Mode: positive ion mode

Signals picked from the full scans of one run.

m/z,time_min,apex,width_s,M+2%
644.599,16.41,8.9e1,4,-
699.587,16.41,8.7e1,8,-
446.341,16.41,8.7e1,15,-
415.290,16.41,7.9e1,5,-
726.607,16.41,7.9e1,7,-
472.367,16.41,7.4e1,24,-
705.556,16.41,7.0e1,4,-
484.473,16.41,5.5e1,6,-
555.553,16.41,5.2e1,4,-
479.309,16.41,4.3e1,3,-
586.481,16.42,1.7e2,20,-
541.434,16.42,1.3e2,17,-
335.272,16.42,1.3e2,41,-
582.579,16.42,1.2e2,7,-
625.515,16.42,1.2e2,4,-
471.355,16.42,1.1e2,50,-
890.680,16.42,6.4e1,6,-
349.281,16.42,5.2e1,8,-
748.576,16.42,4.7e1,6,-
521.456,16.43,1.7e2,7,-
520.458,16.43,1.4e2,5,-
881.601,16.43,1.2e2,5,-
462.381,16.43,9.9e1,20,-
630.583,16.43,9.9e1,6,-
589.528,16.43,9.3e1,4,-
704.523,16.43,5.9e1,4,-
897.581,16.43,5.8e1,4,-
369.315,16.43,4.7e1,5,-
423.349,16.44,1.7e2,7,-
575.500,16.44,1.4e2,5,-
391.291,16.44,1.3e2,4,-
411.356,16.44,1.1e2,4,-
637.538,16.44,9.6e1,6,-
581.570,16.44,9.1e1,4,-
486.386,16.44,7.8e1,9,-
702.676,16.44,5.2e1,10,-
493.430,16.45,1.7e2,17,-
620.584,16.45,1.6e2,8,-
496.450,16.45,1.5e2,6,-
560.483,16.45,1.4e2,7,-
622.600,16.45,1.2e2,8,-
670.564,16.45,1.1e2,4,-
616.569,16.45,9.5e1,4,-
419.335,16.45,9.0e1,6,-
399.358,16.45,5.6e1,10,-
743.615,16.45,5.0e1,5,-
718.699,16.45,3.9e1,3,-
827.636,16.45,3.2e1,4,-
451.383,16.46,1.7e2,33,-
601.502,16.46,1.7e2,20,-
455.384,16.46,1.6e2,4,-
438.375,16.46,1.5e2,81,-
837.585,16.46,1.4e2,7,-
598.504,16.46,1.2e2,4,-
643.523,16.46,1.1e2,5,-
569.451,16.46,1.0e2,7,-
540.430,16.46,8.5e1,3,-
516.417,16.46,8.4e1,9,-
460.361,16.46,8.3e1,21,-
434.347,16.46,7.6e1,5,-
733.548,16.46,5.2e1,5,-
589.499,16.46,1.6e2,5,-
634.592,16.46,1.4e2,2,-
611.503,16.46,1.3e2,11,-
626.526,16.46,1.3e2,6,-
480.429,16.46,1.3e2,9,-
577.521,16.46,1.3e2,4,-
490.404,16.46,1.2e2,13,-
616.458,16.46,1.1e2,6,-
381.317,16.46,8.7e1,5,-
408.349,16.46,7.5e1,19,-
458.343,16.46,5.6e1,3,-
847.652,16.46,5.4e1,6,-
739.576,16.46,5.0e1,6,-
795.546,16.46,4.7e1,5,-
557.446,16.47,1.6e2,6,-
628.524,16.47,1.5e2,17,-
636.601,16.47,1.5e2,5,-
662.636,16.47,9.8e1,15,-
397.331,16.47,9.7e1,37,-
483.446,16.47,9.4e1,7,-
539.427,16.47,8.7e1,5,-
630.477,16.47,8.4e1,5,-
409.344,16.47,8.3e1,17,-
853.568,16.47,5.8e1,5,-
610.175,16.47,4.5e1,10,-
195.121,16.47,3.3e1,5,-
556.436,16.48,1.7e2,7,-
457.344,16.48,1.1e2,26,-
510.486,16.48,1.0e2,3,-
802.618,16.48,8.9e1,9,46
394.333,16.48,7.7e1,11,-
809.529,16.48,6.8e1,6,-
368.301,16.48,5.5e1,3,-
519.446,16.49,1.6e2,7,-
793.556,16.49,1.5e2,8,-
515.417,16.49,1.4e2,13,-
530.436,16.49,1.2e2,11,-
466.404,16.49,1.1e2,6,-
497.462,16.49,9.5e1,14,-
568.456,16.49,9.1e1,6,-
678.670,16.49,7.4e1,6,-
695.550,16.49,6.8e1,5,-
652.560,16.49,6.4e1,6,-
507.448,16.50,1.6e2,17,-
481.423,16.50,1.4e2,13,-
492.426,16.50,1.1e2,4,-
540.437,16.50,9.3e1,5,-
412.366,16.50,6.1e1,4,-
877.652,16.50,4.5e1,3,-
816.627,16.50,4.0e1,5,-
509.461,16.51,1.5e2,43,-
653.540,16.51,9.5e1,4,-
581.464,16.51,8.8e1,7,-
419.327,16.51,7.8e1,4,-
498.494,16.51,7.4e1,10,-
725.602,16.51,6.8e1,9,-
417.309,16.51,6.5e1,6,-
677.662,16.51,5.5e1,3,-
395.331,16.51,4.8e1,5,-
921.722,16.51,4.6e1,4,-
456.358,16.51,4.2e1,5,-
615.495,16.51,1.7e2,4,-
749.531,16.51,1.5e2,7,-
584.485,16.51,1.3e2,8,-
583.470,16.51,1.1e2,4,-
685.521,16.51,1.1e2,5,-
553.529,16.51,1.1e2,4,-
790.583,16.51,9.9e1,8,-
644.502,16.51,9.3e1,4,-
426.386,16.51,7.5e1,4,-
693.613,16.51,6.2e1,6,-
594.582,16.52,1.5e2,6,-
577.514,16.52,1.5e2,8,-
642.543,16.52,1.4e2,6,-
541.442,16.52,1.2e2,5,-
518.439,16.52,1.2e2,12,-
554.554,16.52,1.2e2,3,-
622.610,16.52,1.2e2,3,-
758.593,16.52,1.0e2,4,-
474.376,16.52,8.7e1,18,-
709.575,16.52,7.4e1,6,-
686.636,16.52,6.4e1,4,-
291.243,16.52,4.9e1,4,-
632.565,16.53,1.7e2,6,-
513.410,16.53,1.6e2,15,-
599.494,16.53,1.6e2,13,-
645.541,16.53,1.4e2,6,-
510.478,16.53,1.3e2,7,-
669.551,16.53,1.0e2,23,-
462.387,16.53,9.9e1,6,-
711.595,16.53,8.0e1,11,-
747.569,16.53,8.0e1,10,-
514.405,16.53,6.5e1,6,-
666.667,16.53,5.7e1,4,-
606.281,16.53,5.3e1,5,-
478.408,16.54,1.3e2,20,-
610.611,16.54,8.9e1,4,-
756.617,16.54,6.8e1,7,-
710.598,16.54,5.8e1,4,-
705.510,16.55,1.5e2,7,-
624.526,16.55,1.0e2,3,-
380.312,16.55,9.6e1,7,-
667.536,16.55,8.2e1,4,-
695.568,16.55,8.0e1,11,-
284.292,16.55,5.3e1,5,-
583.589,16.55,4.5e1,6,-
631.522,16.56,1.4e2,3,-
469.296,16.56,1.1e2,4,-
644.607,16.56,8.3e1,4,-
721.478,16.56,6.5e1,4,-
413.367,16.56,6.0e1,6,-
413.272,16.56,5.8e1,7,-
468.390,16.57,1.7e2,10,-
451.385,16.57,1.7e2,6,-
505.428,16.57,1.6e2,8,-
587.479,16.57,1.5e2,9,-
396.328,16.57,1.4e2,71,-
661.482,16.57,1.4e2,5,-
714.571,16.57,1.2e2,3,-
511.480,16.57,9.6e1,10,-
526.524,16.57,8.1e1,5,-
349.282,16.57,5.4e1,7,-
521.456,16.57,1.7e2,7,-
670.555,16.57,1.5e2,9,-
534.477,16.57,1.4e2,4,-
377.289,16.57,1.1e2,24,-
471.363,16.57,1.1e2,4,-
422.358,16.57,9.0e1,15,-
394.327,16.57,8.0e1,8,-
677.445,16.57,6.3e1,4,-
368.297,16.57,5.4e1,6,-
545.458,16.58,1.6e2,4,-
661.494,16.58,1.6e2,5,-
532.451,16.58,1.5e2,19,-
389.278,16.58,9.6e1,14,-
102.089,16.58,6.9e1,16,-
392.294,16.58,6.4e1,13,-
552.528,16.59,1.7e2,7,-
441.366,16.59,1.6e2,6,-
